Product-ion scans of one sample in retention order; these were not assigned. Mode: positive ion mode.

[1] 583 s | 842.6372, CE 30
n	mz	Rel. Int.
1	184.0733	999
2	86.0971	89
3	185.0767	63
4	146.9817	47
5	655.5634	24
6	656.5697	21

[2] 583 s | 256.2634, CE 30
n	mz	Rel. Int.
1	98.9759	999
2	175.9855	936
3	176.0224	787
4	158.0125	759
5	104.9929	570
6	256.2631	555
7	116.9863	450
8	194.9934	419
9	176.9821	382
10	92.0790	380

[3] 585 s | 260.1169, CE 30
n	mz	Rel. Int.
1	98.9758	999
2	116.9862	473
3	132.1384	383
4	176.9828	294
5	158.9723	205
6	160.0456	199
7	158.0123	182
8	134.9967	127
9	177.0435	103
10	175.9853	90

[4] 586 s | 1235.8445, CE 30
n	mz	Rel. Int.
1	92.0789	999
2	146.9816	950
3	184.0741	738
4	747.4951	562
5	693.2598	540
6	229.9976	533
7	341.8485	446
8	226.0598	443

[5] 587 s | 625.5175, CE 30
n	mz	Rel. Int.
1	92.0801	999
2	92.0746	833
3	450.8790	461
4	119.0866	460
5	372.1847	424
6	306.2485	423
7	237.8521	419
8	59.0612	393
9	69.0708	388
10	121.8634	386

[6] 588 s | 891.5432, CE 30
n	mz	Rel. Int.
1	146.9818	999
2	184.0731	615
3	86.0972	459
4	623.4997	389
5	624.5032	313
6	747.4922	296
7	806.5718	293
8	92.0756	279
9	339.0927	160
10	201.1215	146

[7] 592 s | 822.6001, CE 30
n	mz	Rel. Int.
1	184.0733	999
2	86.0970	160
3	92.0770	121
4	146.9815	96
5	185.0762	87
6	124.9998	77
7	639.6901	61
8	657.8365	60
9	337.9127	60
10	60.0818	60

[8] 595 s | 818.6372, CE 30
n	mz	Rel. Int.
1	184.0733	999
2	86.0971	84
3	185.0770	42
4	146.9815	36
5	124.9999	21

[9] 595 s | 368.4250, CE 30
n	mz	Rel. Int.
1	368.4251	999
2	129.0546	155
3	111.0447	89
4	57.0707	81
5	71.0865	74
6	59.0613	71
7	268.2647	71
8	101.0600	66
9	339.1172	57

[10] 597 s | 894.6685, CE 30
n	mz	Rel. Int.
1	184.0733	999
2	86.0972	106
3	146.9819	71
4	185.0766	39
5	885.2950	24
6	625.5153	24
7	867.0753	23
8	635.3562	22
9	95.0865	21
10	408.9569	21

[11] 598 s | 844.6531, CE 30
n	mz	Rel. Int.
1	184.0734	999
2	86.0971	68
3	185.0769	63
4	146.9819	24

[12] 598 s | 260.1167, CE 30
n	mz	Rel. Int.
1	98.9759	999
2	132.1384	465
3	116.9861	391
4	176.9831	347
5	158.9725	189
6	158.0125	148
7	160.0455	103
8	175.9853	100
9	134.9966	99
10	177.0432	98

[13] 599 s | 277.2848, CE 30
n	mz	Rel. Int.
1	98.9759	999
2	146.1540	564
3	176.9829	486
4	116.9861	484
5	149.0232	483
6	158.9724	297
7	132.1382	232
8	176.0229	232
9	194.9923	197
10	57.0708	148

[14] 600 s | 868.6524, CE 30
n	mz	Rel. Int.
1	184.0733	999
2	146.9817	141
3	86.0971	106
4	185.0766	55
5	723.4919	48
6	599.5004	40
7	782.5575	27
8	92.0794	26
9	125.0002	25
10	577.5209	23

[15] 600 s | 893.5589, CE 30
n	mz	Rel. Int.
1	184.0733	999
2	146.9818	279
3	86.0972	189
4	625.5155	135
5	808.5778	76
6	92.0764	68
7	185.0773	55
8	749.5034	52
9	626.5197	46
10	809.5863	37

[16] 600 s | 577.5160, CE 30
n	mz	Rel. Int.
1	81.0708	999
2	83.0861	840
3	95.0863	808
4	59.0612	701
5	71.0862	656
6	392.0103	651

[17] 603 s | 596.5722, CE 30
n	mz	Rel. Int.
1	59.0613	999
2	462.4053	56
3	186.9955	55
4	92.0790	53
5	550.0137	48
6	383.8525	42
7	247.8980	37
8	146.1743	36

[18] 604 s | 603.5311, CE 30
n	mz	Rel. Int.
1	59.0613	999
2	92.0748	769
3	69.0707	763
4	603.5365	636
5	92.0809	628
6	97.1014	595
7	83.0861	546
8	81.0705	532
9	95.0861	477
10	121.1016	391

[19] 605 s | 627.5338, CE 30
n	mz	Rel. Int.
1	57.0709	999
2	95.0862	938
3	59.0614	879
4	119.0857	811
5	136.9400	704
6	91.0553	655
7	109.1015	598
8	79.0548	555
9	280.1159	549
10	67.0552	546

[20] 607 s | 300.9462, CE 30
n	mz	Rel. Int.
1	136.9402	999
2	240.2325	703
3	92.0789	440
4	102.0918	255
5	153.9671	236
6	199.9893	159
7	138.9373	152
8	56.9680	136

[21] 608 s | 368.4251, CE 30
n	mz	Rel. Int.
1	368.4252	999
2	129.0546	89
3	111.0445	80
4	268.2619	61
5	57.0706	53
6	120.9662	53
7	102.1282	43
8	81.0708	41
9	147.0646	38
10	225.7614	35

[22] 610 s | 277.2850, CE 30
n	mz	Rel. Int.
1	98.9759	999
2	146.1539	671
3	176.9831	550
4	149.0233	532
5	116.9860	499
6	158.9725	274
7	132.1382	244
8	194.9934	231
9	195.9883	193
10	177.0180	185

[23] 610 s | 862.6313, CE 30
n	mz	Rel. Int.
1	184.0734	999
2	86.0972	104
3	146.9818	95
4	92.0773	75
5	185.0764	54
6	125.0001	41
7	300.0157	35
8	264.2956	32
9	405.3277	31
10	332.3861	31

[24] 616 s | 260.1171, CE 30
n	mz	Rel. Int.
1	98.9759	999
2	116.9862	475
3	132.1381	400
4	176.9830	336
5	158.9729	185
6	158.0127	172
7	160.0456	146
8	134.9965	138
9	175.9847	128
10	176.0231	97

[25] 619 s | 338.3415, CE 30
n	mz	Rel. Int.
1	83.0860	999
2	69.0706	995
3	97.1019	845
4	81.0705	839
5	109.1016	746
6	95.0860	673
7	92.0786	650
8	71.0865	599
9	111.1171	559
10	114.0917	557

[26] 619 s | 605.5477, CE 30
n	mz	Rel. Int.
1	71.0864	999
2	95.0860	990
3	81.0705	839
4	57.0707	830
5	83.0863	677
6	69.0706	640
7	109.1015	606
8	67.0551	558
9	605.5500	489
10	85.1020	444

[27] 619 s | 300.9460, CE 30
n	mz	Rel. Int.
1	240.2332	999
2	136.9405	928
3	92.0765	608
4	102.0920	355
5	59.0614	264
6	153.9671	262
7	195.9894	196
8	94.9281	190
9	189.1006	187

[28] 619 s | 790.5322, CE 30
n	mz	Rel. Int.
1	184.0733	999
2	86.0971	90
3	185.0769	67
4	125.0001	34

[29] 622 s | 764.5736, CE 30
n	mz	Rel. Int.
1	102.1281	999
2	184.0733	116
3	103.1314	63
4	60.0816	50

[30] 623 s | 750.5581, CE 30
n	mz	Rel. Int.
1	88.1127	999
2	89.1160	65
3	606.5543	24
4	95.0859	20

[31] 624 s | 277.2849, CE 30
n	mz	Rel. Int.
1	98.9759	999
2	146.1539	656
3	149.0234	560
4	116.9862	467
5	176.9830	432
6	132.1382	273
7	195.9895	224
8	158.9731	221
9	194.9929	219
10	159.0074	199

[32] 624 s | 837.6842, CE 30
n	mz	Rel. Int.
1	184.0733	999
2	86.0971	101
3	185.0768	57
4	146.9818	55
5	125.0001	48
6	774.5436	26
7	60.0817	24

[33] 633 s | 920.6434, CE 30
n	mz	Rel. Int.
1	184.0732	999
2	652.6016	812
3	776.5928	600
4	86.0970	478
5	777.5995	394
6	653.6049	341
7	146.9817	268
8	835.6639	195
9	92.0747	182
10	654.6072	170

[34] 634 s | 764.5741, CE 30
n	mz	Rel. Int.
1	102.1282	999
2	184.0731	379
3	264.2682	81
4	103.1317	63
5	60.0817	52
6	92.0792	46
7	59.0614	43
8	86.0972	37
9	554.1013	33
10	185.0762	30

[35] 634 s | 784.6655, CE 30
n	mz	Rel. Int.
1	184.0733	999
2	86.0971	75
3	264.2679	66
4	125.0000	29

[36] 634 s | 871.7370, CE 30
n	mz	Rel. Int.
1	184.0733	999
2	86.0970	97
3	92.0776	71
4	185.0766	49
5	551.4192	39
6	462.6703	37
7	384.0522	36
8	499.9839	33
9	542.6112	32
10	128.8985	27

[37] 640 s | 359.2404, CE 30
n	mz	Rel. Int.
1	359.2386	999
2	92.0782	343
3	132.1385	313
4	59.0612	248
5	65.0205	200
6	61.9450	153

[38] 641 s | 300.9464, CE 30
n	mz	Rel. Int.
1	240.2320	999
2	136.9403	964
3	59.0613	646
4	92.0755	482
5	182.9745	454
6	102.0914	388
7	200.9850	291
8	73.0239	258
9	153.9682	219
10	52.9030	207

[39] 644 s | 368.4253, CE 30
n	mz	Rel. Int.
1	368.4251	999
2	129.0547	78
3	71.0862	58
4	102.1289	42
5	120.9662	41
6	111.0448	41
7	337.3818	40
8	147.0650	38
9	101.0599	38
10	195.1621	36

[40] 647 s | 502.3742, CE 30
n	mz	Rel. Int.
1	102.1281	999
2	59.0613	693
3	89.0604	540
4	133.0858	531
5	71.0863	390
6	57.0709	333
7	88.0886	332
8	120.1203	326
9	192.1385	326
10	79.9877	288

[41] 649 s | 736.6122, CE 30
n	mz	Rel. Int.
1	229.0017	999
2	184.0729	534
3	213.0069	366
4	59.0612	322
5	230.0003	304
6	197.0121	275
7	225.2763	217
8	716.0917	204
9	471.6848	203
10	102.0924	193

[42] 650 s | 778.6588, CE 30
n	mz	Rel. Int.
1	271.0480	999
2	239.0588	753
3	255.0537	720
4	227.0223	535
5	243.0177	363
6	272.0485	250
7	240.0589	230
8	491.3422	222
9	211.0273	137
10	289.0580	134

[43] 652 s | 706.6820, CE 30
n	mz	Rel. Int.
1	59.0613	999
2	92.0768	105
3	343.9695	38
4	249.1361	35
5	688.6307	33
6	154.1973	31
7	113.9898	30
8	109.8999	29

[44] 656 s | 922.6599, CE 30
n	mz	Rel. Int.
1	184.0736	999
2	654.6162	670
3	778.6108	564
4	86.0971	516
5	146.9814	391
6	655.6194	327
7	779.5980	295
8	464.9577	264
9	316.2364	252
10	305.9491	252

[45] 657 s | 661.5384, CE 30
n	mz	Rel. Int.
1	495.2661	999
2	309.2786	974
3	661.5354	897
4	57.0708	812
5	95.0863	774
6	59.0613	771
7	92.0791	696
8	439.3799	672
9	440.3810	597
10	311.2937	453

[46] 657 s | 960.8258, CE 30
n	mz	Rel. Int.
1	391.2858	999
2	702.5280	973
3	722.2938	933
4	427.2699	925
5	194.1151	894

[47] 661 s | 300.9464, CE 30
n	mz	Rel. Int.
1	240.2317	999
2	136.9402	981
3	92.0773	588
4	102.0916	492
5	59.0613	489
6	103.1355	279
7	248.8732	276

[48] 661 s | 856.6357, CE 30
n	mz	Rel. Int.
1	184.0735	999
2	774.5374	512
3	773.5475	268
4	775.5450	262
5	521.2587	251
6	404.1055	227
7	323.0252	218
8	293.1754	189
9	71.0863	171
10	74.0331	158

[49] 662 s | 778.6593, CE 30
n	mz	Rel. Int.
1	271.0485	999
2	239.0588	665
3	255.0532	576
4	227.0220	393
5	243.0172	382
6	256.0543	159
7	184.0733	137
8	240.0590	123
9	272.0507	120
10	491.3405	101

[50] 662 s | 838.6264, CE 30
n	mz	Rel. Int.
1	184.0736	999
2	773.5367	573
3	86.0971	357
4	59.0612	311
5	774.5440	310
6	778.6024	297
7	654.6132	294
8	146.9813	272
9	655.6181	265
10	761.4953	218

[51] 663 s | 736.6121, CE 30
n	mz	Rel. Int.
1	228.9997	999
2	213.0068	460
3	59.0612	335
4	184.0726	310
5	197.0115	286
6	247.0130	237
7	63.0895	164
8	60.0455	146

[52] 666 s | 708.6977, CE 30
n	mz	Rel. Int.
1	59.0613	999
2	92.0767	69
3	120.9668	47
4	560.4215	41
5	95.0854	40
6	451.2345	40
7	393.8432	39
8	331.0579	35
9	168.8758	35
10	102.1283	35

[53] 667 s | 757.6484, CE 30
n	mz	Rel. Int.
1	59.0613	999
2	184.0732	110
3	92.0769	46

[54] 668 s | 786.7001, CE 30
n	mz	Rel. Int.
1	88.1127	999
2	184.0734	233
3	89.1160	46
4	92.0773	20

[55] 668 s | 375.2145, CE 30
n	mz	Rel. Int.
1	59.0614	999
2	80.9487	696
3	200.7703	695
4	203.8215	651
5	370.8488	622
6	209.8722	589
7	59.8956	512

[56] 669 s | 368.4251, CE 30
n	mz	Rel. Int.
1	368.4247	999
2	111.0444	129
3	129.0548	105
4	102.1283	85
5	59.0613	84
6	92.0751	83
7	268.2634	75
8	92.0798	73
9	101.0597	72
10	71.0866	67

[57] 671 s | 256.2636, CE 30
n	mz	Rel. Int.
1	171.9449	999
2	153.9340	557
3	59.0613	519
4	256.2630	448
5	175.9856	305
6	194.9933	275
7	173.9406	227
8	95.0861	218
9	140.1044	212
10	152.9384	211

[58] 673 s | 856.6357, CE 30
n	mz	Rel. Int.
1	773.5377	999
2	184.0732	713
3	762.5001	493
4	528.0895	492
5	523.2473	470
6	511.1653	456
7	91.0982	392

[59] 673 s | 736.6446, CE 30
n	mz	Rel. Int.
1	229.0016	999
2	184.0737	385
3	213.0068	329
4	555.4230	199
5	528.4011	189
6	59.0612	175
7	363.8053	171
8	230.0013	171
9	223.1609	157
10	657.9025	150

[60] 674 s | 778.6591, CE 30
n	mz	Rel. Int.
1	271.0481	999
2	239.0584	756
3	255.0534	593
4	227.0222	465
5	243.0171	394
6	272.0483	197
7	491.3394	179
8	273.0457	136
9	240.0588	135
10	211.0273	131

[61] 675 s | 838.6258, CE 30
n	mz	Rel. Int.
1	773.5389	999
2	774.5338	785
3	521.2589	700
4	761.5045	662
5	184.0734	657
6	268.9781	649
7	654.6104	608
8	297.0092	475
9	71.0863	458
10	203.8028	404

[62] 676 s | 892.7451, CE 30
n	mz	Rel. Int.
1	339.0937	999
2	340.0947	262
3	311.0617	214
4	92.0777	198
5	341.0925	171
6	184.0727	127
7	586.1228	104
8	281.1230	102
9	289.0134	102
10	164.8074	88

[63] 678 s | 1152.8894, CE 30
n	mz	Rel. Int.
1	92.0784	999
2	985.7529	889
3	986.7496	659
4	318.9233	505
5	336.9344	437
6	1075.7769	336
7	630.5829	307
8	346.1958	284
9	422.7734	278

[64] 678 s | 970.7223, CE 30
n	mz	Rel. Int.
1	358.9894	999
2	387.0234	966
3	863.5431	592
4	374.9870	518
5	297.6863	475
6	190.9617	454
7	244.2337	454
8	150.0583	443
9	286.0486	425
10	217.0430	416

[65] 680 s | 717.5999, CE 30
n	mz	Rel. Int.
1	717.5960	999
2	95.0859	891
3	57.0708	686
4	92.0779	582
5	71.0865	441
6	501.9171	440
7	378.6609	427
8	72.0897	417
9	509.0011	411
10	509.3478	408

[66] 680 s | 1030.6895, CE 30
n	mz	Rel. Int.
1	240.9458	999
2	446.9912	815
3	264.0721	672
4	969.4557	601
5	315.7411	566
6	90.0409	555

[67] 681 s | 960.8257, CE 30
n	mz	Rel. Int.
1	92.0802	999
2	92.0747	883
3	228.8562	538
4	576.5801	519
5	85.1018	517
6	339.0918	469
7	534.7715	457
8	461.8996	434
9	415.2814	417

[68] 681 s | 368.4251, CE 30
n	mz	Rel. Int.
1	368.4252	999
2	129.0547	148
3	59.0614	137
4	92.0757	124
5	111.0442	117
6	101.0603	111
7	92.0806	81
8	102.1285	74
9	71.0865	64
10	57.0707	64

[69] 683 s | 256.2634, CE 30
n	mz	Rel. Int.
1	256.2635	999
2	171.9444	809
3	173.9417	651
4	152.9372	432
5	59.0613	409
6	57.0707	306
7	140.1044	280
8	94.9408	253
9	204.1271	223

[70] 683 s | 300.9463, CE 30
n	mz	Rel. Int.
1	136.9400	999
2	240.2322	779
3	59.0612	681
4	92.0798	409
5	102.0917	384
6	92.0749	331
7	50.9266	203
8	100.1056	203

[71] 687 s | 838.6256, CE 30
n	mz	Rel. Int.
1	773.5331	999
2	184.0727	935
3	774.5479	851
4	268.9759	589
5	762.5128	566
6	92.0774	501
7	71.0860	477
8	439.4502	454
9	584.2697	453
10	351.9217	445

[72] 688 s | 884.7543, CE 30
n	mz	Rel. Int.
1	95.0861	999
2	92.0795	529
3	83.0861	512
4	71.0863	449
5	85.1019	445
6	109.1015	434
7	81.0707	406
8	92.0747	383
9	660.0547	374
10	67.0551	302

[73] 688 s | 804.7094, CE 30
n	mz	Rel. Int.
1	184.0728	999
2	59.0614	972
3	271.0495	919
4	95.0861	867
5	239.0562	708
6	227.0228	596
7	135.1176	590
8	92.0763	575
9	69.0708	534
10	111.0811	530

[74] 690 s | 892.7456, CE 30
n	mz	Rel. Int.
1	339.0935	999
2	311.0620	383
3	340.0941	334
4	593.3900	155
5	341.0936	151
6	355.0849	119
7	159.8242	108
8	443.1083	106
9	356.0903	98

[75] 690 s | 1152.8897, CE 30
n	mz	Rel. Int.
1	92.0777	999
2	987.7571	853
3	986.7556	767
4	1075.7631	752
5	1076.7452	612
6	318.9234	550
7	985.7605	524
8	336.9359	450
9	1077.7592	436
10	962.6188	400

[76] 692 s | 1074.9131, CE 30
n	mz	Rel. Int.
1	268.9766	999
2	92.0775	832
3	270.9960	452
4	289.0035	420
5	240.9473	330
6	998.7806	308
7	997.7878	280
8	521.2560	262
9	1007.6555	249
10	940.1139	235

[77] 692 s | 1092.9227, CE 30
n	mz	Rel. Int.
1	268.9784	999
2	289.0041	461
3	270.9933	430
4	286.9888	354
5	998.7997	346
6	521.2617	309
7	92.0760	270
8	997.7885	235
9	269.9793	191
10	240.9472	187

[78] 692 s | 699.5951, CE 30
n	mz	Rel. Int.
1	71.0863	999
2	105.0010	972
3	85.1018	583
4	57.0707	530
5	221.1008	292
6	113.9574	291
7	83.0864	285
8	81.0970	281
9	161.1830	278
10	73.0293	278

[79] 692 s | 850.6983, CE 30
n	mz	Rel. Int.
1	311.0628	999
2	312.0618	375
3	313.0761	296
4	102.1286	295
5	332.7745	235
6	249.1541	225
7	565.3544	225
8	622.8669	222
9	147.9240	221
10	140.9963	213

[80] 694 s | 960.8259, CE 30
n	mz	Rel. Int.
1	339.0928	999
2	85.1019	719
3	71.0863	614
4	218.9438	582
5	275.8722	500
6	170.8934	476

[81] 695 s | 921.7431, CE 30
n	mz	Rel. Int.
1	92.0788	999
2	81.0706	517
3	162.1716	368
4	167.9532	353
5	741.7138	349
6	907.7250	344
7	67.0516	265

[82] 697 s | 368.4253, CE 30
n	mz	Rel. Int.
1	368.4256	999
2	129.0544	307
3	111.0445	244
4	59.0613	212
5	71.0864	191
6	101.0598	152
7	83.0816	145
8	194.8823	123
9	50.0670	110

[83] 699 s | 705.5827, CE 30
n	mz	Rel. Int.
1	55.0189	999
2	705.5797	985
3	531.6212	929
4	278.2854	892
5	218.9073	812
6	59.0616	778
7	75.9069	773
8	79.8778	725

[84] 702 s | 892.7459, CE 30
n	mz	Rel. Int.
1	339.0939	999
2	92.0786	384
3	340.0941	344
4	102.1283	212
5	311.0617	167
6	355.0891	167
7	803.1238	162
8	332.2419	135
9	880.9468	130
10	649.4233	128

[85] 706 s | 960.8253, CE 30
n	mz	Rel. Int.
1	92.0746	999
2	92.0801	993
3	861.4474	669
4	457.2499	647
5	355.0977	589
6	81.0712	557
7	322.1467	550
8	102.1285	471

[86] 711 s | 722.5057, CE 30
n	mz	Rel. Int.
1	92.0793	999
2	89.0604	541
3	133.0855	401
4	92.0741	365
5	77.0695	341
6	294.8748	340
7	71.0863	333
8	155.9959	315

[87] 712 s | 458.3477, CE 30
n	mz	Rel. Int.
1	354.1997	999
2	59.0615	921
3	121.0640	849
4	226.2739	819
5	168.9151	669

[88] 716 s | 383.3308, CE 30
n	mz	Rel. Int.
1	383.3304	999
2	59.0613	580
3	136.9403	306
4	92.0776	291
5	359.6978	246
6	81.0704	224
7	170.8861	219
8	89.9979	213
9	102.1277	202
10	112.9617	197

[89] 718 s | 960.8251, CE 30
n	mz	Rel. Int.
1	92.0799	999
2	811.2255	823
3	120.9237	746
4	113.8836	706
5	202.1052	689

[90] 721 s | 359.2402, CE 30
n	mz	Rel. Int.
1	359.2392	999
2	92.0759	292
3	209.1647	290
4	309.9407	278
5	319.1318	274
6	92.0812	266
7	215.0634	261
8	137.9318	226

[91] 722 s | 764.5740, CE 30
n	mz	Rel. Int.
1	102.1281	999
2	328.0298	151
3	92.0770	140
4	89.0606	136
5	59.0612	123
6	103.1313	121
7	292.3492	119
8	172.9224	111

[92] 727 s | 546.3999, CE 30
n	mz	Rel. Int.
1	92.0762	999
2	89.0602	799
3	406.9225	624
4	537.9185	614
5	102.1283	572
6	265.9983	556
7	239.7961	541
8	96.9176	539
9	119.0750	539
10	59.0612	537

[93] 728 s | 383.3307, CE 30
n	mz	Rel. Int.
1	383.3300	999
2	92.0775	484
3	81.0708	291
4	149.1311	289
5	203.0297	277
6	145.0582	265

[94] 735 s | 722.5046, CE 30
n	mz	Rel. Int.
1	291.1549	999
2	89.0604	965
3	108.9967	902
4	378.7188	883

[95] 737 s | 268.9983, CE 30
n	mz	Rel. Int.
1	102.1280	999
2	98.9844	988
3	104.9926	627
4	95.0860	453
5	59.0614	435
6	205.9884	421
7	97.1016	406
8	235.1695	399
9	83.0864	390
10	109.1013	379

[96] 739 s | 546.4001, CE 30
n	mz	Rel. Int.
1	102.1281	999
2	89.0603	938
3	523.0215	725
4	506.8328	681
5	271.2235	661
6	265.9043	657
7	264.3234	628
8	64.8939	592

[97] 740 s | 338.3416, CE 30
n	mz	Rel. Int.
1	95.0860	999
2	97.1015	936
3	83.0863	900
4	71.0864	835
5	57.0709	796
6	81.0707	783
7	69.0706	662
8	100.0760	617
9	111.1170	536
10	338.3458	512

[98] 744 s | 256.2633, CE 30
n	mz	Rel. Int.
1	256.2623	999
2	171.9446	553
3	140.1043	511
4	59.0612	481
5	153.9339	476
6	173.9404	437
7	98.0286	390
8	95.0858	374
9	126.9459	356
10	78.9342	338

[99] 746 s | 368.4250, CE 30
n	mz	Rel. Int.
1	368.4240	999
2	59.0612	508
3	102.1281	430
4	129.0545	411
5	150.9842	285
6	92.0760	280
7	291.8184	277
8	111.0440	274
9	149.1331	264
10	105.0705	264

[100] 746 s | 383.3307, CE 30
n	mz	Rel. Int.
1	59.0613	999
2	383.3299	517
3	150.1727	265
4	89.9454	205

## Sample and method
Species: Homo sapiens
Mass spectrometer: Thermo Q Exactive Orbitrap
Strain: mobilized peripheral blood CD34+ cells
Material: cultured cells
This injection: group: mPB-CD34+; chromatography: Reversed phase; ACQUITY UPLC HSS T3 (150 x 2.1mm,1.8um)
Data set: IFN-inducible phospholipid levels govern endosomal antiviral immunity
